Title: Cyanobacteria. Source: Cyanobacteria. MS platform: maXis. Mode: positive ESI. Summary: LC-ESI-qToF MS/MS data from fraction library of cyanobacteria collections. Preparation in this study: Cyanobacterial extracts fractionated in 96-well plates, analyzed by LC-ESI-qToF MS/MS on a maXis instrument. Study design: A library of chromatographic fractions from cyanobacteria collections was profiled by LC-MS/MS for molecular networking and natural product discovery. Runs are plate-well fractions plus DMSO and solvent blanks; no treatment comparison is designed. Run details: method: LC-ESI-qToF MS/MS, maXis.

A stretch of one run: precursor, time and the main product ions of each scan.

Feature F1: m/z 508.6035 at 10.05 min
132.9876   63, 166.0868   56, 168.1013   53, 212.9793   53, 227.0511   48, 232.1328   49, 268.2968   59, 276.1485   51, 306.8951   51, 329.2300   91, 329.2600   65, 353.2363   49, 373.2139   53, 437.2299   48, 453.7899   52, 465.3228   52, 471.0940   52, 474.2848   100, 487.9619   60, 499.8640   78, 506.2208   53, 506.5564   84

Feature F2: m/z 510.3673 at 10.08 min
177.1117   7, 188.1000   9, 224.0173   6, 226.9462   7, 257.2661   6, 284.2932   8, 306.8929   6, 308.8976   7, 360.9542   8, 373.7256   7, 377.2082   7, 381.8107   6, 386.7972   6, 422.1998   9, 453.7803   9, 469.7773   7, 472.1227   11, 507.5616   6, 508.3667   8, 508.4177   6, 508.5810   100, 508.8665   6

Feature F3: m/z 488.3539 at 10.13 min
137.0745   71, 171.1240   63, 205.8653   68, 216.9228   95, 217.9491   66, 227.9490   54, 322.8666   63, 351.2046   60, 352.8942   74, 380.7811   58, 452.4304   60, 454.3205   57, 485.3475   100, 486.3346   69, 486.3816   40, 486.5077   54, 486.7002   66

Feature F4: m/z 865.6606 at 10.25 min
106.9484   24, 158.9598   60, 215.1724   25, 226.9515   100, 227.9540   24, 243.9415   20, 252.8638   24, 254.9474   22, 268.9626   24, 306.9008   39, 374.3187   22, 430.9099   39, 483.7627   21, 522.5875   39, 556.3701   24, 566.8799   42, 588.5063   21, 592.8106   62, 633.1453   21, 728.7413   23, 796.5585   25, 862.6215   23

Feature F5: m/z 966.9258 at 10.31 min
158.9614   6, 226.9488   8, 310.9289   4, 460.7986   3, 492.5511   3, 492.6972   3, 494.2160   4, 494.5622   100, 495.2988   20, 495.5022   3, 495.5639   44, 496.2982   7, 496.5664   12, 497.5556   3, 520.2559   3, 522.6057   3, 575.6588   3, 691.4556   3, 702.8821   3, 789.7615   3, 824.2388   5, 905.7841   3

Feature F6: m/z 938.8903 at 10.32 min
221.1185   4, 226.9464   8, 351.3338   4, 362.9250   6, 391.3068   5, 413.2646   4, 430.9190   5, 465.2399   7, 466.5302   100, 467.5343   35, 468.5410   11, 470.8809   6, 504.2285   5, 508.6180   5, 522.6017   5, 632.6871   5, 634.8868   5, 660.2714   5, 850.2231   6, 899.2486   5, 933.8469   5, 935.5397   6

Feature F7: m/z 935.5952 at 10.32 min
175.9502   6, 226.9483   18, 256.9689   6, 320.0426   7, 328.8835   6, 347.1863   7, 362.9333   6, 393.9058   6, 413.2565   6, 466.5314   100, 467.5346   25, 468.5420   11, 497.3026   7, 503.2411   12, 508.2500   6, 524.8210   6, 549.4507   6, 639.3078   6, 641.7761   6, 660.8103   7, 693.3041   7, 736.4260   6

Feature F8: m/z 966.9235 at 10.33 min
158.9597   3, 343.2294   3, 348.1735   3, 362.9297   3, 393.2108   4, 396.7907   3, 397.2548   3, 399.2328   3, 477.1556   3, 492.5591   5, 494.5616   100, 495.2999   24, 495.5670   33, 496.3030   5, 496.5699   8, 498.3018   3, 499.3153   3, 574.4368   5, 697.5873   3, 733.3181   3, 761.8769   4, 899.6007   4

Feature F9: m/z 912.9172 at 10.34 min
158.9574   2, 217.7455   3, 226.9527   6, 311.9335   3, 388.8447   4, 413.2546   4, 430.9048   2, 494.7271   2, 495.2939   3, 521.5989   3, 522.1371   3, 522.4009   3, 522.5939   100, 522.6774   3, 523.5966   56, 524.6072   10, 568.9497   3, 593.5508   3, 740.6937   3, 881.3137   2, 909.6421   2, 910.6406   3

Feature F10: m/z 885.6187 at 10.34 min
226.9493   10, 264.9421   7, 389.3014   6, 393.3055   6, 410.4690   9, 413.2654   38, 414.2614   10, 415.2679   5, 494.2580   6, 494.3790   5, 494.4482   6, 494.5613   100, 494.7217   5, 495.2964   83, 495.5657   53, 496.2968   33, 496.5694   12, 497.3021   7, 519.7748   6, 522.5928   16, 523.5975   10, 883.5131   6

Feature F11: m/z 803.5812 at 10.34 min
158.9620   6, 171.0087   5, 184.8950   5, 189.0173   5, 226.9475   23, 227.9511   5, 301.1382   5, 302.1463   11, 303.9006   5, 327.1892   5, 331.1760   5, 367.9063   6, 410.4663   9, 411.3455   5, 413.2644   100, 414.2649   41, 415.2661   8, 430.9068   7, 499.8936   5, 702.8436   5, 799.4678   5, 799.5667   6

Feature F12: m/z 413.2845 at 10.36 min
149.0971   41, 197.8679   31, 271.3075   32, 301.1396   66, 302.1570   37, 383.1959   29, 396.3792   32, 410.4702   63, 411.3034   28, 411.4732   100

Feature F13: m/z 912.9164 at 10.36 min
149.0315   5, 161.0188   4, 201.0358   4, 226.9471   10, 308.8971   3, 439.2543   4, 459.1047   4, 459.3094   4, 494.5641   5, 522.5920   100, 523.6003   47, 523.7310   4, 524.5998   9, 524.6606   4, 561.2148   3, 578.1216   3, 777.5605   5, 817.2492   4, 847.7179   3, 858.4680   4, 879.6437   4, 909.6348   4

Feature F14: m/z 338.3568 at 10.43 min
97.0649   33, 109.0977   30, 111.1131   37, 114.0910   51, 123.1132   62, 125.1177   28, 128.1081   31, 128.1413   30, 143.1215   30, 149.1377   37, 163.1425   28, 171.1186   33, 226.2171   57, 231.1907   29, 240.2317   81, 247.2612   41, 254.2454   41, 268.2591   31, 282.2701   51, 303.3018   100, 304.3320   31, 321.3091   72

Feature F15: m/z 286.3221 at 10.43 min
90.9729   5, 95.0711   5, 103.9359   5, 170.9703   5, 208.9696   8, 246.9921   6, 268.3104   6, 284.2925   100, 284.3359   6

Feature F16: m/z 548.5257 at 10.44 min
123.0778   43, 141.1212   44, 221.1310   41, 226.8293   54, 226.9505   52, 242.9207   42, 243.9486   48, 245.2092   40, 268.2871   42, 285.2923   46, 345.1951   46, 360.3268   45, 388.8433   45, 414.9069   47, 434.9149   79, 483.2722   44, 484.3623   41, 497.4551   52, 518.3662   44, 532.5198   44, 545.5218   47, 546.3623   100

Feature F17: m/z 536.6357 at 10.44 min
109.0998   40, 141.1212   40, 204.0870   34, 213.0026   35, 282.2736   56, 300.7972   28, 302.9586   28, 304.7940   29, 336.8224   50, 381.8418   27, 404.9173   31, 453.7836   30, 466.3325   35, 469.8032   31, 489.8225   44, 495.2928   100, 495.3285   39, 518.4874   21, 520.6027   28, 533.3923   22, 534.4244   19, 534.5768   29

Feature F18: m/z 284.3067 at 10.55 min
123.1150   67, 126.1257   52, 149.1335   78, 200.9820   70, 233.8792   64, 234.9000   55, 241.8726   63, 243.8756   54, 245.8766   58, 267.1856   63, 282.2696   100

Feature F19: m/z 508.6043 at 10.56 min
184.8870   51, 186.8815   58, 190.9852   51, 226.9485   46, 230.9722   56, 251.8827   57, 256.2942   68, 256.3181   64, 257.3165   53, 262.9148   51, 270.3139   100, 290.8011   50, 306.8976   57, 369.1407   64, 434.2748   60, 488.3817   57, 488.4521   56, 491.5406   53, 505.3365   46, 506.5639   64

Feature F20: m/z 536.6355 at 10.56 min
128.9511   35, 135.0541   35, 240.2656   38, 263.1246   43, 268.2962   38, 270.3246   47, 275.7841   42, 277.1310   37, 282.3375   34, 282.8828   42, 407.2988   37, 453.7789   65, 465.8800   43, 471.8058   48, 489.8019   65, 496.3003   100, 503.7998   46, 517.3094   37, 522.5059   35, 533.3257   47, 533.4131   36, 533.8315   38

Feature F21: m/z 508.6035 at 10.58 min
145.1213   59, 158.9610   77, 210.1160   41, 226.9490   100, 246.0012   49, 247.9624   44, 256.2719   61, 256.2962   39, 262.9829   43, 264.2735   39, 306.8936   84, 308.8953   46, 358.7827   47, 371.1557   53, 374.3294   41, 414.7784   42, 440.3731   47, 453.1240   46, 453.7937   83, 492.5467   68, 494.5245   46, 506.5641   82

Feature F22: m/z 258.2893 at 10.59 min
120.9867   74, 146.1228   100, 194.8641   70, 210.1651   72, 256.2617   50, 256.2968   84

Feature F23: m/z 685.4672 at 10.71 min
158.9617   100, 200.9431   39, 201.1040   45, 226.9481   52, 252.8890   46, 269.9599   39, 362.9346   45, 400.7868   37, 405.1378   37, 430.9123   44, 463.3675   51, 481.2225   37, 507.3011   43, 522.5913   58, 552.4988   38, 574.7443   44, 610.4446   49, 650.4044   39, 651.4962   40, 667.5198   40, 681.3730   43, 682.5581   42

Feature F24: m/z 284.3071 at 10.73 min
107.9615   60, 112.9164   56, 115.9183   59, 116.9858   50, 148.9372   54, 152.9426   53, 161.1077   50, 217.1155   57, 218.8375   76, 238.1855   71, 242.0036   57, 245.8833   51, 250.1650   67, 250.2437   61, 254.7823   74, 258.9677   50, 260.1124   64, 261.8888   54, 268.2972   100, 272.8250   54, 280.9190   51, 282.2766   49

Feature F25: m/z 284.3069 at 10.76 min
77.9178   68, 99.1130   79, 100.9024   54, 113.0241   49, 141.1590   68, 149.0900   59, 172.1642   55, 177.1699   83, 204.9181   61, 220.0106   51, 223.0025   49, 238.9414   80, 245.8796   49, 246.0170   49, 261.8919   44, 266.2756   55, 269.2968   56, 282.2211   52, 282.2796   100

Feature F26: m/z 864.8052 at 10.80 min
226.9460   16, 227.9498   11, 229.0611   7, 294.9393   8, 320.8627   9, 362.9157   8, 386.8671   10, 387.1402   8, 388.8445   9, 438.4955   8, 456.8263   13, 495.5739   8, 522.5935   100, 523.5956   39, 524.5984   12, 528.7383   9, 548.8857   11, 592.8017   13, 727.9213   7, 728.7824   11, 765.8589   7, 797.4986   8

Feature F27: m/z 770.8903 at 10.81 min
158.9633   18, 226.9478   100, 228.1521   9, 236.2345   8, 261.1165   9, 265.9665   9, 294.9394   14, 360.7673   9, 362.9174   11, 399.3317   9, 412.3629   9, 430.7514   9, 430.9164   17, 498.9028   28, 542.8634   9, 566.8900   15, 571.4061   10, 634.8738   13, 636.8835   9, 722.7000   11, 760.3494   9, 768.6814   9

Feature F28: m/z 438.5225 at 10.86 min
122.0948   47, 214.2467   34, 242.2847   100, 270.2757   42, 301.1753   57, 354.4077   51, 357.8482   47, 371.1476   48, 421.8311   40, 432.8123   42, 436.5278   42

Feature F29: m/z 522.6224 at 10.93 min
270.3143   100, 520.5826   52

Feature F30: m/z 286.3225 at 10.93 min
205.2007   5, 261.8907   9, 268.2975   5, 284.2227   5, 284.2942   100

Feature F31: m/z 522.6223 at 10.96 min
270.3147   100, 520.5829   49

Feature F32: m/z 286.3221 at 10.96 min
91.0646   10, 244.8362   11, 249.8603   11, 263.8822   9, 284.2943   100, 284.6931   8

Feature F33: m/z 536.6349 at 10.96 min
60.9189   48, 135.0503   53, 158.9627   70, 163.1532   54, 175.9514   51, 184.8908   49, 205.1212   57, 233.1233   75, 241.2739   51, 249.1623   53, 251.2686   54, 270.3149   51, 271.3219   58, 453.7903   92, 462.3667   53, 463.2488   59, 470.7716   57, 498.9050   57, 518.4948   100, 520.5023   75, 521.5255   62, 533.3599   54

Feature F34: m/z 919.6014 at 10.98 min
158.9638   27, 226.9489   64, 277.1815   17, 430.9081   18, 440.5200   19, 447.8946   21, 453.2009   17, 486.8097   17, 498.8958   17, 505.2556   23, 518.2231   20, 591.2579   100, 592.2523   27, 634.8670   21, 677.2944   47, 678.3021   24, 787.8500   20, 832.5545   26, 834.5801   17, 887.5416   25, 917.4561   23, 917.5596   18

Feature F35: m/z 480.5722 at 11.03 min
191.1785   61, 206.0416   79, 207.9439   49, 228.2677   49, 251.1954   56, 256.2976   100, 262.9190   65, 267.1345   52, 298.8778   65, 320.8548   86, 328.9210   52, 352.3358   49, 352.8066   56, 381.3017   69, 404.8776   82, 439.1261   51, 441.2951   74, 445.2829   49, 446.7887   71, 477.3387   94, 478.3038   51, 478.7730   69

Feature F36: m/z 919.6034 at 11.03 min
226.9505   94, 242.9205   19, 243.9360   19, 326.8774   13, 362.9250   17, 388.8633   16, 503.2409   22, 530.8484   16, 531.2367   29, 564.2617   13, 591.2578   100, 592.2646   53, 593.2681   18, 627.2593   15, 639.2500   14, 659.2868   13, 677.2948   39, 678.3090   21, 832.5574   20, 852.7879   14, 901.5591   16, 903.5488   16

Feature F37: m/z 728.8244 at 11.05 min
151.0115   8, 185.8958   9, 226.9537   36, 252.8785   11, 308.9224   8, 313.1699   9, 320.8555   8, 321.8615   9, 323.1385   9, 362.9236   18, 379.8922   10, 456.8180   8, 522.5709   9, 557.0370   8, 592.8125   12, 594.8170   8, 682.5896   9, 685.4346   100, 686.4360   59, 687.4365   16, 725.5748   8, 726.5992   8

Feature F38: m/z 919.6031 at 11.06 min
158.9593   21, 226.9512   55, 294.9393   23, 362.9197   32, 430.9081   33, 477.2499   27, 504.2481   32, 518.2391   23, 531.2355   52, 547.2628   26, 548.2410   21, 559.2294   31, 591.2601   100, 592.2631   82, 593.2663   28, 659.2822   49, 677.2960   70, 678.2924   37, 787.2783   26, 787.8471   23, 832.5524   27, 917.5732   21

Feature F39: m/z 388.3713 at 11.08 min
144.9798   57, 164.1429   60, 184.8799   80, 185.8943   57, 208.1012   56, 237.9330   49, 250.8794   46, 252.8700   100, 254.8812   40, 287.1607   55, 297.3409   52, 304.3732   44, 318.2261   45, 319.9149   44, 320.8472   39, 338.7240   67, 340.2680   42, 340.8593   60, 350.7376   52

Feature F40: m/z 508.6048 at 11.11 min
59.8881   29, 158.9715   28, 226.9491   96, 232.1253   48, 252.8810   31, 256.3000   29, 257.2964   44, 308.8853   28, 311.9185   28, 371.1804   33, 371.8326   29, 391.1797   32, 392.0423   28, 414.7706   28, 430.9216   28, 437.3439   50, 439.1454   29, 441.2914   38, 467.3273   28, 506.4463   35, 506.5551   100, 506.9063   30

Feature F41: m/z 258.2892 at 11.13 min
50.9077   42, 137.1343   43, 178.9805   41, 189.1605   43, 223.1650   35, 233.0454   35, 256.2588   26, 256.2979   100

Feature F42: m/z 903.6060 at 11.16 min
90.9748   21, 158.9578   33, 226.9483   98, 362.9250   50, 438.5031   29, 498.9012   23, 519.2369   27, 566.8951   27, 591.2710   22, 592.2413   20, 601.3415   18, 607.2651   21, 627.2737   21, 634.8777   45, 702.8615   32, 770.8558   27, 825.5436   20, 838.8536   26, 842.5360   18, 885.5518   100, 886.5674   27, 901.5090   19

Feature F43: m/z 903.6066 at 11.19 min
158.9622   23, 226.9498   100, 227.9730   19, 294.9420   18, 362.9270   50, 430.9160   49, 438.4949   19, 460.2269   24, 467.5370   15, 498.8974   20, 516.2388   22, 520.2438   20, 549.2755   19, 566.8821   16, 606.2763   24, 634.8719   61, 702.8550   18, 770.8503   51, 838.8348   20, 867.5329   16, 885.5529   25, 887.5348   16

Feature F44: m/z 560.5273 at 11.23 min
135.0503   16, 136.0560   19, 158.9636   37, 226.9475   43, 258.1936   20, 292.9620   18, 352.8336   20, 421.9189   18, 422.8777   19, 427.1559   18, 449.4312   24, 450.4337   23, 455.2299   18, 455.8246   19, 460.8101   23, 465.5005   17, 522.3724   17, 557.4401   44, 558.3638   18, 558.4554   32, 558.4861   24, 558.5580   100

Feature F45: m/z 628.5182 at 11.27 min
147.0725   11, 226.9544   9, 229.1463   7, 266.9097   9, 303.2148   7, 312.2930   9, 340.3587   12, 341.3559   7, 352.8996   8, 357.1975   8, 442.7030   8, 560.2257   7, 560.5013   100, 561.0128   7, 561.1212   8, 561.3853   8, 561.5043   43, 580.3113   7, 592.3649   7, 598.5283   7, 625.4602   7, 625.6122   19

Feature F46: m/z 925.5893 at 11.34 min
158.9635   39, 216.9197   36, 226.9509   100, 268.9863   33, 489.2476   37, 502.2587   28, 527.2170   35, 537.2284   45, 539.2438   38, 541.2277   29, 542.2274   70, 543.2371   33, 592.2775   37, 593.2706   62, 597.2512   40, 627.2679   34, 628.4084   28, 629.2640   28, 646.6558   31, 679.3005   29, 907.5511   30, 921.5762   97

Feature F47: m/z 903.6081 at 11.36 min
226.9493   25, 460.2245   38, 461.2286   19, 492.2486   39, 493.2501   16, 505.2199   23, 515.2424   10, 519.2359   40, 520.2443   100, 521.2469   37, 547.2681   9, 548.2788   13, 575.2629   16, 593.2726   12, 606.2811   53, 607.2838   24, 635.2830   18, 636.2898   10, 703.3495   12, 704.3446   11, 885.5518   9, 886.5590   18

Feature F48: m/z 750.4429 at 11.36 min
693.3486   5, 694.3469   3, 695.3504   3, 709.3801   100, 710.3823   51, 711.3793   56, 712.3817   20, 713.3843   5

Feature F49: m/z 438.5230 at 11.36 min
55.0210   65, 81.0120   60, 178.9841   53, 184.8896   79, 188.0020   62, 213.2409   56, 214.2485   100, 216.9213   54, 240.2601   54, 242.2840   72, 312.3177   62, 313.8004   51, 321.8586   51, 326.8807   54, 346.7944   57, 352.8250   59, 366.9003   59, 371.1569   47, 373.1678   53, 423.1696   53

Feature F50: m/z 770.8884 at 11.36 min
136.1183   11, 158.9617   18, 226.9487   100, 279.2099   10, 294.9408   8, 331.2495   9, 362.9290   27, 407.2195   9, 417.0094   13, 430.9158   13, 437.2009   10, 441.3056   12, 473.0671   15, 498.9031   30, 499.0589   10, 500.9045   13, 522.5936   12, 554.5261   9, 560.5086   17, 566.8836   20, 634.8774   47, 702.8553   16

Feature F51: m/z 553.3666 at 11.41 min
180.0828   5, 298.2687   3, 352.8847   5, 362.9383   3, 369.1300   4, 380.6641   4, 436.7556   4, 441.2157   10, 492.4733   4, 497.2787   100, 498.0278   4, 498.2812   38, 499.2839   8, 500.2867   4, 508.6060   5, 515.2213   4, 520.4344   5, 542.8472   4, 550.5812   4, 550.6307   12, 551.3200   4, 551.6336   5

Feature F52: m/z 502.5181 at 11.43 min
142.8336   33, 184.8864   70, 184.9119   32, 226.9515   100, 228.9627   35, 230.9245   38, 252.8668   33, 297.0739   30, 320.8616   65, 363.3596   41, 388.8416   50, 389.8645   30, 431.9068   33, 446.4594   37, 467.2959   38, 479.3423   32, 499.2681   32, 499.3564   29, 500.2871   35, 500.5110   45, 500.6611   38

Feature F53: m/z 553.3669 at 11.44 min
123.1132   8, 151.0725   9, 226.9496   17, 266.2859   8, 284.2881   9, 298.3376   16, 306.7571   10, 362.9196   10, 386.1674   7, 420.8024   9, 420.8677   8, 441.2090   7, 443.2254   8, 492.5620   8, 497.2752   100, 498.2818   25, 499.2798   9, 532.4681   9, 550.4916   7, 550.6253   15, 551.3594   9, 551.6361   20

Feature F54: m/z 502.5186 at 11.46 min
44.9511   90, 96.9102   70, 139.1541   51, 182.8932   60, 184.8889   68, 201.0958   51, 207.0066   71, 226.9550   100, 241.0510   81, 249.1525   59, 252.8694   48, 308.3353   63, 323.3499   49, 388.8522   56, 403.0418   77, 414.7739   62, 434.3099   49, 434.8908   49, 484.6961   81, 496.1562   49, 499.3552   93, 500.5174   74

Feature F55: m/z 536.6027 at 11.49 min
121.0985   60, 158.9614   69, 226.9522   46, 243.9361   52, 254.2820   55, 264.2612   69, 265.2767   53, 282.2947   48, 284.2913   100, 284.3350   72, 285.2985   46, 308.8137   48, 324.3415   55, 326.8915   53, 492.5486   92, 493.5498   87, 520.5800   49, 521.5836   51, 533.3272   80, 533.4382   55, 534.3251   47, 534.5707   69

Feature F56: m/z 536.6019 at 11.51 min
157.1258   10, 172.1201   10, 226.9507   23, 229.1196   11, 268.9419   12, 282.2784   10, 284.2962   40, 286.3021   13, 292.3009   11, 369.0541   10, 404.9218   11, 438.5190   11, 453.8075   12, 492.5492   12, 511.2586   11, 520.5022   21, 520.5779   14, 533.4328   11, 534.4517   21, 534.5602   11, 534.5901   16, 536.6023   100

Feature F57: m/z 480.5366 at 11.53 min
95.0810   28, 158.9599   24, 226.9526   47, 228.2303   82, 242.2793   32, 243.2904   26, 256.2638   100, 256.3129   25, 257.2674   22, 261.0764   31, 299.3152   28, 340.3609   26, 341.3604   21, 364.8298   23, 437.0809   21, 439.0389   28, 441.1303   25, 441.3179   21, 444.4185   24, 451.4702   21, 464.5169   24, 474.2667   30

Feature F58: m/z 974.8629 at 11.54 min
226.9519   23, 228.9510   8, 294.9385   8, 362.9281   27, 419.1673   12, 430.9108   19, 430.9618   14, 438.4914   13, 442.2937   9, 494.5621   100, 495.5691   22, 496.5630   9, 497.5802   12, 522.6039   32, 523.5989   11, 566.8956   10, 622.4884   10, 693.2938   13, 702.8703   14, 703.8394   10, 838.8352   28, 839.8431   9

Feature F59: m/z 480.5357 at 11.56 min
102.0894   28, 109.1122   21, 158.9636   34, 228.2308   100, 236.2355   26, 242.2757   25, 243.9354   22, 254.2859   22, 256.2610   87, 257.2609   36, 285.2994   39, 287.8732   34, 313.3282   25, 326.3410   43, 330.3371   22, 404.3967   22, 419.2480   23, 433.9233   22, 435.3659   22, 472.1312   34, 477.4768   23, 478.1451   25

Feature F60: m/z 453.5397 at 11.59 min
125.0976   30, 228.2278   100, 228.2883   27, 229.2276   29, 254.2833   34, 256.2604   30, 259.0184   28, 264.2758   35, 284.2878   36, 298.3098   33, 337.8561   30, 362.9230   33, 384.1748   30, 388.8509   29, 403.0848   33, 451.3639   34
